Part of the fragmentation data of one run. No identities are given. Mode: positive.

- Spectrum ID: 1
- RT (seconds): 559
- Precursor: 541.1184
MZ  Rel. Int.
167.054  1.9
264.270  2.5
299.057  3.3
300.060  2.3
301.056  4.6
302.059  1.5
346.973  1.4
520.412  1.8
521.418  1.3
541.118  100.0

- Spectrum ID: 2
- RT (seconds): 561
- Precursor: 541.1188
MZ  Rel. Int.
167.057  3.5
168.054  1.3
264.269  3.2
299.057  3.3
300.061  2.3
301.057  6.1
302.061  2.3
346.973  1.1
417.038  1.1
541.118  100.0

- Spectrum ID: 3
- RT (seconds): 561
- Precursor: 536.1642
MZ  Rel. Int.
167.055  44.9
225.041  12.0
239.094  14.8
264.267  11.3
281.050  12.5
299.059  100.0
300.060  31.5
301.058  13.4
344.975  20.8
359.026  12.2

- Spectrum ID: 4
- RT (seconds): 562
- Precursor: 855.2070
MZ  Rel. Int.
184.073  21.2
285.008  5.0
299.059  9.4
355.071  14.1
356.065  8.8
357.063  11.1
359.022  8.8
852.660  5.3
853.660  10.9
855.209  100.0

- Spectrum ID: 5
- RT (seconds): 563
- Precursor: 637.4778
MZ  Rel. Int.
283.261  100.0
284.271  14.5
311.294  67.3
312.290  21.4
510.288  10.1
511.284  9.1
569.314  11.5
577.415  10.6
635.477  12.2
637.480  89.2

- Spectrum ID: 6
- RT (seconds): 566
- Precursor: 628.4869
MZ  Rel. Int.
285.011  7.2
345.237  8.3
355.082  7.6
560.503  100.0
561.421  8.6
561.503  40.1
562.454  6.4
562.514  12.9
625.483  6.6
625.511  7.2

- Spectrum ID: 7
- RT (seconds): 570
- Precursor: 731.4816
MZ  Rel. Int.
184.073  100.0
185.077  7.9
663.368  6.3
663.488  69.6
664.409  5.7
664.497  30.5
665.476  6.1
665.520  6.5
666.506  4.2
727.556  3.7

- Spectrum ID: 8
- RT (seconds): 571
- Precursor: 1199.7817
MZ  Rel. Int.
219.171  4.0
225.044  2.9
226.937  3.5
239.098  8.5
295.100  4.2
299.050  5.5
676.354  4.1
802.549  3.8
1197.792  5.3
1199.775  100.0

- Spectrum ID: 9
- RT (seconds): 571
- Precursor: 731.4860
MZ  Rel. Int.
184.034  7.4
184.073  100.0
337.257  4.1
663.320  3.9
663.494  90.5
664.386  8.0
664.489  33.2
727.559  4.1
728.557  4.3
729.564  3.9

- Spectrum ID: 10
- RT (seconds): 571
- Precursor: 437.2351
MZ  Rel. Int.
155.009  3.5
193.185  3.9
221.190  3.2
233.087  3.6
333.336  5.2
334.251  3.1
350.257  3.1
350.334  8.9
435.314  3.5
437.229  100.0

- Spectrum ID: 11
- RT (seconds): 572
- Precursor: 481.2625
MZ  Rel. Int.
124.113  2.7
139.072  2.7
147.141  3.0
355.024  3.0
367.299  2.8
395.412  2.8
412.279  3.0
447.288  2.8
479.233  3.7
481.258  100.0

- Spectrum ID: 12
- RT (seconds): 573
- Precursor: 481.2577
MZ  Rel. Int.
184.072  6.4
335.233  4.0
394.391  8.2
395.398  3.8
413.284  4.9
481.263  100.0

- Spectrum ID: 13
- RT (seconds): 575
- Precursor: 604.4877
MZ  Rel. Int.
125.101  4.8
297.218  5.8
325.217  4.7
351.241  6.4
362.270  15.1
363.274  5.2
465.222  5.3
563.276  4.7
602.492  6.1
604.495  100.0

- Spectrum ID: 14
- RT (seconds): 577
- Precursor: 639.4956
MZ  Rel. Int.
283.219  9.4
283.260  97.9
284.268  24.2
311.293  74.2
312.283  9.3
510.277  10.7
569.309  17.7
574.514  29.5
637.472  7.9
639.490  100.0

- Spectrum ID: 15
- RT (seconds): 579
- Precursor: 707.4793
MZ  Rel. Int.
184.071  43.3
185.071  6.1
337.269  4.1
574.440  3.9
574.517  22.2
575.523  4.4
639.498  100.0
640.490  43.6
641.482  10.3
705.520  7.5

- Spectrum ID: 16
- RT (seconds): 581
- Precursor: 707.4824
MZ  Rel. Int.
184.038  8.6
184.073  71.7
185.074  6.7
574.518  17.7
639.499  100.0
640.425  7.2
640.501  39.1
641.482  11.4
704.587  6.1
705.571  8.9

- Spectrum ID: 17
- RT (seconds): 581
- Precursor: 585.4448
MZ  Rel. Int.
111.082  6.4
207.096  5.4
511.349  9.4
512.370  5.3
529.388  15.0
567.491  6.5
582.505  5.7
583.396  10.2
583.458  5.6
585.440  100.0

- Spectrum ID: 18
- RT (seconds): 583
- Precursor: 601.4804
MZ  Rel. Int.
174.070  20.7
243.208  18.8
257.227  19.9
299.260  44.7
303.110  42.5
335.147  26.8
362.265  100.0
363.279  23.7
599.424  19.3
599.477  43.6

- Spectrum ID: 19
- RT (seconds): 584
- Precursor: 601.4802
MZ  Rel. Int.
226.953  26.1
266.270  25.7
282.227  27.1
345.169  31.3
345.234  54.9
346.242  29.6
362.263  100.0
569.420  39.4
598.540  32.4
599.501  56.3

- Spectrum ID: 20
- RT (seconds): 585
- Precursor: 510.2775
MZ  Rel. Int.
95.084  5.3
158.958  4.6
256.269  8.6
492.270  5.6
507.382  4.1
508.137  5.4
508.201  4.9
508.253  29.9
508.594  3.9
510.278  100.0

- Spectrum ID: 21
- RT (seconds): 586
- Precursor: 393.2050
MZ  Rel. Int.
157.073  4.2
158.963  3.3
393.209  100.0

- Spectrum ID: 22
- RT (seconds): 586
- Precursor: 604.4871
MZ  Rel. Int.
133.092  7.0
249.136  6.9
317.206  11.6
362.261  26.2
363.257  8.7
601.442  13.7
601.528  13.9
602.475  17.0
602.545  12.3
604.487  100.0

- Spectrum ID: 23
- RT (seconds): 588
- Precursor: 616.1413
MZ  Rel. Int.
239.095  20.5
240.096  18.7
241.092  28.3
287.008  21.3
300.063  17.8
301.060  23.6
356.071  18.3
357.065  34.4
358.067  26.7
616.139  100.0

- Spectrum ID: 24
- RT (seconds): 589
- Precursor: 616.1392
MZ  Rel. Int.
167.056  23.9
239.094  26.5
241.094  27.6
287.006  28.0
301.058  32.7
356.071  20.2
357.067  43.0
358.066  36.0
359.064  21.1
616.139  100.0

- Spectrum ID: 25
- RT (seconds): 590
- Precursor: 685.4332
MZ  Rel. Int.
685.148  0.8
685.433  100.0

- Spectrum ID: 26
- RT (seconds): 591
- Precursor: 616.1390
MZ  Rel. Int.
167.056  33.1
239.094  46.0
240.095  39.5
241.093  48.4
300.055  31.7
301.057  60.5
356.068  37.1
357.067  59.9
358.066  61.5
616.137  100.0

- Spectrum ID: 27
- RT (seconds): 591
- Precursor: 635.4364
MZ  Rel. Int.
228.113  6.0
243.132  22.4
283.268  8.2
510.289  4.7
605.399  5.9
620.370  5.3
620.412  14.6
621.428  8.2
633.446  4.8
635.440  100.0

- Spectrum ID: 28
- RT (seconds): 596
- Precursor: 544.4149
MZ  Rel. Int.
235.099  3.3
236.094  7.5
237.116  18.3
238.121  9.2
250.125  2.4
266.116  11.3
516.420  28.3
517.425  10.2
518.433  2.8
544.414  100.0

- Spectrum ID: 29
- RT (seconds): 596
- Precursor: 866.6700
MZ  Rel. Int.
146.979  4.5
615.493  2.3
619.471  9.4
743.403  2.6
743.474  4.9
796.565  2.4
802.539  6.0
803.528  2.4
864.640  4.8
866.675  100.0

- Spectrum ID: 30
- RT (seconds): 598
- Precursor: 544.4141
MZ  Rel. Int.
236.107  3.0
237.117  14.3
238.106  5.6
250.123  5.4
265.114  3.4
266.111  7.4
516.412  16.8
517.334  2.8
517.424  12.8
544.416  100.0

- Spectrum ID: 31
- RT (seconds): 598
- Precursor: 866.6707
MZ  Rel. Int.
146.979  5.2
226.955  4.2
613.517  2.8
619.465  4.7
743.480  4.8
796.592  3.8
802.454  4.3
802.544  5.8
810.594  3.4
866.665  100.0

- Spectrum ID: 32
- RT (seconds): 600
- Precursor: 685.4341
MZ  Rel. Int.
313.276  0.8
369.341  0.8
614.516  0.8
614.546  0.9
615.496  36.6
616.367  1.2
616.493  14.1
617.496  3.6
618.506  1.2
685.433  100.0

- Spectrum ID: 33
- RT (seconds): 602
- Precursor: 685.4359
MZ  Rel. Int.
128.142  1.6
313.273  1.1
335.260  1.7
614.547  1.6
615.496  34.2
616.500  16.6
617.446  1.5
617.496  3.3
683.500  1.1
685.436  100.0

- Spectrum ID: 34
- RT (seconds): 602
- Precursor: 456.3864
MZ  Rel. Int.
190.048  2.8
190.085  38.1
191.091  3.8
437.345  2.9
456.383  100.0

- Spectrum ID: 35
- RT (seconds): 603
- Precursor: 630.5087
MZ  Rel. Int.
263.123  5.2
362.268  21.6
390.295  5.6
590.442  9.1
590.485  25.2
627.508  5.4
628.426  4.9
628.483  9.6
628.583  6.4
630.507  100.0

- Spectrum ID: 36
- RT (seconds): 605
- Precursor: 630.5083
MZ  Rel. Int.
221.076  4.6
239.098  6.6
263.136  3.7
299.066  4.1
362.268  14.5
590.474  8.2
627.538  4.1
628.490  5.9
628.624  5.0
630.509  100.0

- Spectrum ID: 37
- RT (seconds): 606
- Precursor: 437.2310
MZ  Rel. Int.
299.117  4.5
437.232  100.0

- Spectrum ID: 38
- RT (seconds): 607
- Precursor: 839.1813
MZ  Rel. Int.
223.064  10.5
299.059  16.1
300.069  9.4
301.063  10.4
355.067  26.0
356.068  11.2
357.068  14.8
359.029  9.9
371.093  9.0
839.181  100.0

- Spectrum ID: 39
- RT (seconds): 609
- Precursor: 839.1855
MZ  Rel. Int.
146.985  10.8
223.066  19.3
299.060  33.4
301.060  14.1
355.067  20.2
356.071  21.7
357.068  25.2
359.030  12.4
837.671  18.8
839.180  100.0

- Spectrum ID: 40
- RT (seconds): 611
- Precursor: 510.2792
MZ  Rel. Int.
256.245  4.7
283.274  4.2
303.117  5.0
450.330  4.1
485.313  4.0
492.271  4.2
508.187  5.0
508.261  41.9
508.496  23.4
510.279  100.0

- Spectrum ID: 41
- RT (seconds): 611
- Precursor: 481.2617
MZ  Rel. Int.
319.222  6.4
365.181  4.6
479.234  7.0
479.419  7.5
481.263  100.0

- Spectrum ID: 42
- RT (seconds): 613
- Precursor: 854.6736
MZ  Rel. Int.
146.980  8.0
184.074  4.7
216.927  6.1
716.615  5.0
783.582  4.0
784.544  3.4
790.479  4.2
851.648  7.8
852.656  4.6
854.664  100.0

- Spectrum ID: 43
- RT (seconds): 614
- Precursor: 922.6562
MZ  Rel. Int.
146.977  8.8
226.951  17.9
262.063  5.0
315.148  4.9
854.669  100.0
855.674  78.3
856.634  16.5
856.694  16.4
857.683  6.4
877.645  7.0

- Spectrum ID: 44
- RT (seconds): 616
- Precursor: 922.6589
MZ  Rel. Int.
158.966  8.3
216.921  12.3
790.510  6.1
854.492  9.2
854.533  12.5
854.667  100.0
855.666  38.2
856.633  9.9
856.681  21.4
857.675  6.1

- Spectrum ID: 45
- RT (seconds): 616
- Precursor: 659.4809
MZ  Rel. Int.
301.215  5.1
590.472  5.4
590.540  7.0
591.343  5.9
591.491  100.0
592.501  30.2
593.465  3.9
593.495  5.9
656.527  8.3
657.526  4.0

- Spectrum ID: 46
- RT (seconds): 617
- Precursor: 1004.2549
MZ  Rel. Int.
223.059  17.5
226.949  51.6
299.055  20.4
355.064  23.5
356.069  28.0
357.075  17.1
359.021  19.5
866.682  19.3
1002.689  32.2
1004.265  100.0

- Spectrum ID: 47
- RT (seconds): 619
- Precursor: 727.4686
MZ  Rel. Int.
184.073  36.6
542.470  19.1
542.497  28.7
591.495  100.0
592.496  64.7
660.558  12.9
660.596  11.0
685.367  18.4
685.427  47.9
686.434  24.9

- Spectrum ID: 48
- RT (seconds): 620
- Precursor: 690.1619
MZ  Rel. Int.
167.056  28.9
225.043  24.1
239.093  45.6
241.088  26.7
357.066  25.8
359.024  27.1
360.031  22.0
361.024  46.6
362.025  30.9
690.159  100.0

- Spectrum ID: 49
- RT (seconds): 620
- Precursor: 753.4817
MZ  Rel. Int.
146.983  18.9
184.072  92.9
547.465  10.5
569.459  9.2
617.402  10.0
617.508  100.0
618.407  8.3
618.517  48.5
619.517  14.7
686.598  21.4

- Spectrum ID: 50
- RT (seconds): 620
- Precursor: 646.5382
MZ  Rel. Int.
362.269  11.4
404.301  17.2
508.269  21.3
509.265  7.9
510.278  34.8
604.469  26.1
604.496  25.1
605.495  13.5
644.526  15.2
646.540  100.0

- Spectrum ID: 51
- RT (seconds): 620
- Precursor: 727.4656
MZ  Rel. Int.
135.007  16.0
184.074  41.7
359.025  20.5
542.486  28.2
591.495  100.0
592.492  45.9
660.583  21.8
666.490  23.0
685.432  80.2
686.429  31.8

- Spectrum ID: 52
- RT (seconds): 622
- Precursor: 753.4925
MZ  Rel. Int.
146.976  8.8
184.040  12.7
184.074  100.0
547.458  8.3
617.512  93.8
618.512  37.8
619.519  11.0
686.599  14.9
686.641  9.3
687.617  7.8

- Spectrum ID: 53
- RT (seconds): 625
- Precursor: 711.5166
MZ  Rel. Int.
508.259  14.0
510.265  16.3
642.514  6.7
643.454  31.3
643.525  100.0
644.415  6.7
644.460  16.0
644.526  31.9
645.524  9.6
645.565  5.7

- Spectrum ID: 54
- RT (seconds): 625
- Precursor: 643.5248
MZ  Rel. Int.
376.218  12.9
376.281  52.0
508.240  26.4
508.269  48.9
509.255  18.9
510.232  26.1
510.277  68.8
604.486  13.6
641.524  12.2
643.519  100.0

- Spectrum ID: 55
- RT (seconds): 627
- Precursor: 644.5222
MZ  Rel. Int.
376.280  13.7
377.287  8.1
508.200  2.3
508.274  6.0
509.278  2.2
510.278  13.2
511.268  3.6
642.537  3.0
642.571  3.8
644.524  100.0

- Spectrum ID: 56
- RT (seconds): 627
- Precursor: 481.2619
MZ  Rel. Int.
191.144  4.5
412.286  11.4
481.261  100.0

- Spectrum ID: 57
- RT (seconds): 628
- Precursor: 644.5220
MZ  Rel. Int.
226.961  1.6
279.130  2.3
362.267  1.9
376.279  13.5
377.283  3.5
508.262  6.0
510.280  9.6
511.287  3.1
642.576  1.7
644.522  100.0

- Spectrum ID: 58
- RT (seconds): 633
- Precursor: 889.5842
MZ  Rel. Int.
158.967  55.3
226.951  76.6
465.228  13.1
537.243  9.8
567.285  11.2
610.281  39.9
611.280  97.6
612.283  37.4
613.298  9.6
889.589  100.0

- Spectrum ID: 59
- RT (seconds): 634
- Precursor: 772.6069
MZ  Rel. Int.
184.075  60.2
185.072  10.3
226.946  13.3
643.525  6.5
644.522  8.5
704.618  100.0
705.526  9.1
705.618  42.1
706.611  8.6
770.684  8.2

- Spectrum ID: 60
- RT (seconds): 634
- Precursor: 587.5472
MZ  Rel. Int.
585.445  2.8
587.548  100.0

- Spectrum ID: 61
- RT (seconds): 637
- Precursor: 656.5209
MZ  Rel. Int.
226.956  2.1
292.267  1.9
300.289  2.1
388.278  12.6
389.277  2.2
587.502  2.5
591.484  2.4
638.618  1.7
654.520  2.8
656.524  100.0

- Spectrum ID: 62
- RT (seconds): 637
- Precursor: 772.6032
MZ  Rel. Int.
146.976  5.1
184.074  77.3
226.953  22.8
510.270  4.4
704.408  4.7
704.486  8.5
704.615  100.0
705.619  42.8
706.623  16.1
770.699  10.7

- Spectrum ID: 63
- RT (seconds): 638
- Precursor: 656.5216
MZ  Rel. Int.
158.944  1.7
226.951  2.2
282.253  2.2
388.277  18.3
389.248  2.0
389.283  10.4
390.291  1.9
653.569  1.8
654.561  2.3
656.521  100.0

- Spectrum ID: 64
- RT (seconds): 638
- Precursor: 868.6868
MZ  Rel. Int.
146.978  7.8
216.921  4.6
226.938  5.8
619.463  16.8
620.478  7.8
743.461  9.7
802.534  10.6
803.544  6.3
866.667  6.5
868.686  100.0

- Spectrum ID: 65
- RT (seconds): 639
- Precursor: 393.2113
MZ  Rel. Int.
203.116  4.5
226.257  4.8
391.144  6.0
393.209  100.0

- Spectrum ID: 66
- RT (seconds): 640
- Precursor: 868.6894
MZ  Rel. Int.
146.984  9.4
216.922  4.9
620.482  5.7
730.633  6.0
743.455  7.3
802.453  4.1
802.532  15.5
803.529  7.7
866.661  5.4
868.687  100.0

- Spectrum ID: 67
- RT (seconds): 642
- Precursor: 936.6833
MZ  Rel. Int.
146.984  12.3
226.955  8.9
619.475  12.2
743.469  8.5
802.531  14.9
803.534  7.5
868.686  100.0
869.596  7.6
869.697  33.9
870.693  16.6

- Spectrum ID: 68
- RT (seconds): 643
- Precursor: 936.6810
MZ  Rel. Int.
146.991  10.2
226.947  13.0
619.435  8.2
619.465  7.7
743.466  9.8
802.534  21.3
868.682  100.0
869.563  8.0
869.690  57.0
870.685  16.9

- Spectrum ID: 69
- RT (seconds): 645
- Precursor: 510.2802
MZ  Rel. Int.
256.260  5.7
283.257  4.2
423.498  3.2
508.262  52.9
510.278  100.0

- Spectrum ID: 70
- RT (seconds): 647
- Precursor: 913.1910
MZ  Rel. Int.
223.063  39.0
285.006  28.9
299.064  65.9
300.055  34.5
355.068  100.0
356.076  47.8
357.069  50.7
359.032  37.6
372.110  26.9
778.537  47.4

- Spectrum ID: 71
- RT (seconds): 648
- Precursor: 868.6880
MZ  Rel. Int.
146.982  8.1
164.990  2.3
226.951  2.3
619.477  5.7
620.472  3.7
743.458  5.4
802.501  4.8
802.544  5.7
803.547  2.3
868.686  100.0

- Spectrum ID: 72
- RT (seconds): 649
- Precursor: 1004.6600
MZ  Rel. Int.
158.961  6.1
226.951  13.2
619.456  8.7
802.565  15.0
803.549  7.8
868.573  13.1
868.683  100.0
869.682  52.6
870.689  17.9
1002.701  9.2

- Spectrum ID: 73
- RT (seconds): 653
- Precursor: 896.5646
MZ  Rel. Int.
146.981  21.9
158.964  89.3
226.950  100.0
692.573  21.0
692.623  30.4
693.602  12.5
693.623  12.1
769.493  13.9
828.534  19.9
894.697  30.4

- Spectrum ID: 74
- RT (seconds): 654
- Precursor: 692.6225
MZ  Rel. Int.
184.077  17.5
185.074  4.2
216.925  10.7
226.954  4.9
421.229  5.8
510.296  13.5
511.281  6.0
688.614  4.3
689.623  10.2
692.619  100.0

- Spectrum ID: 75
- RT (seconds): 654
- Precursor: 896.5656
MZ  Rel. Int.
146.976  15.9
158.966  100.0
226.950  95.9
227.956  12.7
645.488  11.5
692.614  25.5
828.516  10.3
828.556  16.6
894.648  10.3
894.698  25.7

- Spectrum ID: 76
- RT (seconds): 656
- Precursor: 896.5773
MZ  Rel. Int.
146.981  13.4
158.963  100.0
226.950  74.8
645.472  12.0
692.616  20.1
693.613  11.1
769.472  10.1
828.552  14.5
894.650  10.1
894.706  14.9

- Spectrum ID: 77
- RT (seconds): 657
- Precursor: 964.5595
MZ  Rel. Int.
158.965  36.2
226.951  100.0
294.938  12.0
645.487  6.2
646.485  5.5
692.611  16.3
693.622  5.3
770.480  5.0
828.496  7.2
894.702  11.9

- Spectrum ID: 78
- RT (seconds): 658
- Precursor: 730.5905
MZ  Rel. Int.
184.069  55.9
510.284  8.8
660.590  33.1
661.559  9.1
661.595  8.8
662.600  100.0
663.603  46.1
664.610  12.1
686.433  7.7
727.462  11.5

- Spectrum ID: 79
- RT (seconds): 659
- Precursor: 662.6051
MZ  Rel. Int.
95.070  6.0
264.262  10.3
278.284  5.3
311.277  9.7
311.294  10.8
421.232  10.1
508.254  6.4
660.504  6.5
660.586  22.5
662.602  100.0

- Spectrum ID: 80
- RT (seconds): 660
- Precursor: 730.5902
MZ  Rel. Int.
184.073  49.5
660.582  12.5
661.602  7.7
662.476  8.2
662.608  100.0
663.604  47.3
664.616  8.4
686.449  10.6
727.486  7.8
728.482  6.8

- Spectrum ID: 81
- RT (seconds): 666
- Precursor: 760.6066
MZ  Rel. Int.
167.056  9.2
184.074  100.0
185.076  7.5
226.950  13.5
239.089  9.4
299.058  16.8
359.033  10.5
689.612  14.3
692.614  34.5
693.613  16.6

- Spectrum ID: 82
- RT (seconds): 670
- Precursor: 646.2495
MZ  Rel. Int.
226.963  5.7
264.268  7.4
508.268  50.5
509.266  23.5
510.172  9.3
510.279  100.0
511.253  22.5
511.285  23.1
512.298  9.7
644.578  16.7

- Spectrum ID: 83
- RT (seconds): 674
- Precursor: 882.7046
MZ  Rel. Int.
146.960  7.4
146.980  17.3
226.952  15.6
270.979  16.1
606.539  7.2
751.538  7.2
752.526  8.4
811.573  13.5
812.588  12.5
882.704  100.0

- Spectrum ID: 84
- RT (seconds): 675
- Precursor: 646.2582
MZ  Rel. Int.
166.087  6.0
172.976  5.4
508.165  8.3
508.265  77.7
509.264  22.7
510.178  13.2
510.280  100.0
511.284  20.3
512.290  14.3
644.582  11.5

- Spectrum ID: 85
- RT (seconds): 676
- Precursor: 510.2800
MZ  Rel. Int.
172.045  2.8
256.257  4.9
257.266  2.3
283.228  2.0
283.262  2.1
508.070  2.3
508.265  52.4
508.587  2.0
510.278  100.0

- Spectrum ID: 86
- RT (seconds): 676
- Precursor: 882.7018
MZ  Rel. Int.
146.980  19.2
158.969  19.9
226.953  19.0
270.977  16.9
627.543  10.7
676.637  6.0
810.536  8.7
811.612  12.9
880.709  7.2
882.700  100.0

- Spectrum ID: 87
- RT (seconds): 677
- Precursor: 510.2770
MZ  Rel. Int.
163.099  2.2
204.057  2.1
241.075  2.6
246.147  6.3
256.268  3.4
482.276  2.0
508.115  2.0
508.266  60.7
510.277  100.0

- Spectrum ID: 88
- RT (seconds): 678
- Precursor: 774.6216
MZ  Rel. Int.
119.090  9.3
146.981  37.4
184.073  100.0
226.954  47.7
595.470  31.1
706.532  12.3
706.630  94.1
707.633  32.2
719.462  21.1
758.734  9.4

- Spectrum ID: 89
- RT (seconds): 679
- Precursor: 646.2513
MZ  Rel. Int.
125.134  5.9
158.965  6.7
264.267  8.2
280.258  8.2
508.261  50.5
509.260  14.8
510.126  5.6
510.276  100.0
511.216  10.4
511.285  38.5

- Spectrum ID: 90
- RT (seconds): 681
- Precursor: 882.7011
MZ  Rel. Int.
146.965  10.6
146.983  18.0
158.967  19.0
226.949  15.2
270.977  20.5
406.946  9.1
752.508  13.2
757.518  9.4
811.602  14.0
882.698  100.0

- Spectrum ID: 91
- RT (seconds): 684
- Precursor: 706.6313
MZ  Rel. Int.
135.000  8.7
158.961  14.5
162.053  8.4
184.075  45.4
185.075  13.5
226.949  37.6
227.954  6.5
509.250  7.6
510.264  7.3
706.631  100.0

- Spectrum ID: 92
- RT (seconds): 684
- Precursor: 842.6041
MZ  Rel. Int.
146.979  8.0
226.954  14.7
595.439  5.2
706.492  8.8
706.627  100.0
707.630  44.6
708.631  7.5
719.442  5.9
778.475  4.7
778.538  13.3

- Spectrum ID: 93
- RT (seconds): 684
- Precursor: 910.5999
MZ  Rel. Int.
146.982  10.0
158.964  73.6
226.952  100.0
595.474  17.3
632.238  6.9
706.623  25.8
707.636  7.7
719.464  12.0
778.529  19.6
908.719  6.2

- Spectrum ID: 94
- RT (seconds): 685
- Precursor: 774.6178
MZ  Rel. Int.
146.979  18.1
184.076  21.8
226.952  6.9
573.462  4.8
595.461  13.1
706.629  100.0
707.540  5.0
707.634  39.4
708.638  10.5
719.467  10.6

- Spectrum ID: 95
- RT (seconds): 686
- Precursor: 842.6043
MZ  Rel. Int.
146.980  6.7
226.949  13.2
510.288  4.8
595.475  9.2
706.630  100.0
707.623  38.4
708.607  8.7
708.639  10.6
719.431  5.3
778.521  10.6

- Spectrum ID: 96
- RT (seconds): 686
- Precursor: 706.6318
MZ  Rel. Int.
158.958  10.8
184.074  73.7
226.951  30.6
307.264  6.0
343.160  5.3
510.214  5.9
511.291  7.2
703.544  6.6
703.650  6.0
706.633  100.0

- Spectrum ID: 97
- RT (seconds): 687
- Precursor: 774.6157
MZ  Rel. Int.
146.981  15.6
184.072  16.6
226.948  7.6
573.488  6.6
595.472  12.4
706.631  100.0
707.547  9.4
707.630  38.2
708.636  10.0
719.462  13.7

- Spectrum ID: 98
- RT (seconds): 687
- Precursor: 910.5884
MZ  Rel. Int.
146.983  6.9
158.964  80.7
226.952  100.0
595.431  11.0
706.639  22.7
707.579  8.5
707.638  14.4
719.464  15.7
778.539  17.4
779.529  6.0

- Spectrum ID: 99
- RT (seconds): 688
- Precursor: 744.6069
MZ  Rel. Int.
184.074  22.7
270.957  7.6
270.974  9.9
674.601  12.3
675.605  9.4
676.519  10.8
676.619  100.0
677.560  13.4
677.615  34.7
678.625  11.6

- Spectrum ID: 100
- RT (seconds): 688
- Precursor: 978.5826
MZ  Rel. Int.
146.982  5.8
158.962  19.5
226.952  100.0
294.935  3.9
510.286  4.4
706.635  13.5
707.619  8.7
774.495  4.1
778.537  12.5
779.518  4.4

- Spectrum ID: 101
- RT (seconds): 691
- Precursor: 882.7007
MZ  Rel. Int.
146.982  15.1
158.964  29.6
226.924  7.3
226.952  33.1
270.973  11.5
752.510  10.5
810.583  8.8
811.582  7.6
812.603  8.9
882.696  100.0

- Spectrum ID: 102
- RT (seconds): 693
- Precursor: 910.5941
MZ  Rel. Int.
146.978  8.6
158.965  63.1
226.895  7.9
226.950  100.0
595.434  8.1
595.474  11.2
706.631  21.8
719.438  11.4
719.473  8.5
778.524  18.4

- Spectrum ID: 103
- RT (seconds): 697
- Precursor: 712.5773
MZ  Rel. Int.
226.949  8.9
508.198  9.7
508.262  47.7
509.272  13.0
510.277  78.8
511.281  18.7
644.595  100.0
645.591  59.7
646.249  12.3
646.605  8.0

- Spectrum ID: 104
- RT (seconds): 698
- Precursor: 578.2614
MZ  Rel. Int.
131.088  5.2
176.048  4.8
282.257  5.9
282.328  6.2
508.260  60.2
509.268  18.2
510.184  5.5
510.275  100.0
511.287  20.0
512.277  5.4

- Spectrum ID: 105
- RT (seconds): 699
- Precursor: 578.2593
MZ  Rel. Int.
284.110  4.9
436.806  4.7
508.186  8.5
508.254  60.9
509.273  23.2
510.273  100.0
511.217  7.2
511.285  28.5
512.284  8.2
576.423  5.3

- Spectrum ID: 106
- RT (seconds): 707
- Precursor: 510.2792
MZ  Rel. Int.
119.966  1.9
256.258  2.3
283.269  3.0
508.135  1.6
508.268  36.2
510.279  100.0

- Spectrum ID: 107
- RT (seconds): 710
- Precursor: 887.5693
MZ  Rel. Int.
549.231  27.2
550.245  10.0
551.247  8.1
608.251  14.3
609.149  15.5
609.267  100.0
610.268  31.4
611.253  10.2
884.680  8.1
887.577  52.1

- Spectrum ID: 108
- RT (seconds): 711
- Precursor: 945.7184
MZ  Rel. Int.
146.981  22.1
597.494  18.0
751.529  14.1
810.595  17.6
877.636  28.4
877.722  100.0
878.658  16.6
878.721  32.3
879.685  13.7
879.727  13.5

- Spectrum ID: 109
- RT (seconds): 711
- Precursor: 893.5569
MZ  Rel. Int.
146.983  13.1
226.954  21.4
539.246  100.0
540.236  43.7
615.266  15.4
616.256  11.7
645.495  10.4
828.540  10.5
829.545  12.7
893.560  26.5

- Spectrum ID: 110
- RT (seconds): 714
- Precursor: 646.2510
MZ  Rel. Int.
167.054  11.5
508.205  7.3
508.260  47.3
509.240  7.3
509.273  17.0
510.283  100.0
511.261  21.0
511.297  22.9
512.283  9.8
644.596  7.1

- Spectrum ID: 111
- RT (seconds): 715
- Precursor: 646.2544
MZ  Rel. Int.
158.969  9.5
262.248  8.6
264.270  6.7
325.287  5.0
508.267  46.6
509.259  14.4
510.278  100.0
511.285  19.5
512.286  6.7
644.596  6.1

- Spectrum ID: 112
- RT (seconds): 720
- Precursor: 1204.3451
MZ  Rel. Int.
167.058  33.5
225.041  24.9
239.095  100.0
295.101  32.0
299.058  77.7
355.070  72.0
356.068  26.5
429.079  39.3
503.104  25.3
504.102  23.8

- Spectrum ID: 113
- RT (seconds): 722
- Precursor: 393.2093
MZ  Rel. Int.
177.090  4.5
191.171  5.1
221.047  4.6
225.018  6.6
393.210  100.0

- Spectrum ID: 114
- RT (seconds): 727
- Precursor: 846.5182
MZ  Rel. Int.
146.982  73.9
184.077  15.1
573.456  14.9
573.499  14.6
595.469  61.2
596.470  19.9
719.466  53.0
720.462  25.4
778.535  100.0
779.540  38.8

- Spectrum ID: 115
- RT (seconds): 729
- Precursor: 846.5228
MZ  Rel. Int.
146.980  81.1
184.070  21.5
573.477  17.3
595.466  65.6
596.471  26.0
665.518  10.2
719.463  59.9
720.468  23.9
778.536  100.0
779.531  42.9

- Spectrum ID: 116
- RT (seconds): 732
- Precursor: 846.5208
MZ  Rel. Int.
146.982  73.3
226.949  11.3
573.485  17.8
595.466  62.0
596.473  23.1
719.458  56.6
720.458  21.4
778.527  100.0
779.532  42.3
780.546  16.1

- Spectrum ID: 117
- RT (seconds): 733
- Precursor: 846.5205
MZ  Rel. Int.
146.981  83.6
226.948  20.6
573.487  29.0
595.467  69.1
596.469  28.0
719.457  60.1
720.461  29.0
778.534  100.0
779.540  47.6
780.535  11.6

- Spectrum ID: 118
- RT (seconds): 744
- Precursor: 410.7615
MZ  Rel. Int.
163.016  34.6
181.027  18.0
184.076  28.3
335.192  41.4
337.202  100.0
338.205  28.5
339.222  21.1
341.174  34.0
343.190  92.2
361.206  51.3

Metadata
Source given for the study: animalia
MS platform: maXis
Preparation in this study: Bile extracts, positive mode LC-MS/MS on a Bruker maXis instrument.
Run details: material: bile; method: positive mode LC-MS/MS, maXis
Study: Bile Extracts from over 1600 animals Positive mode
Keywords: Bile Acids, Animals, Bile Salts
Accession: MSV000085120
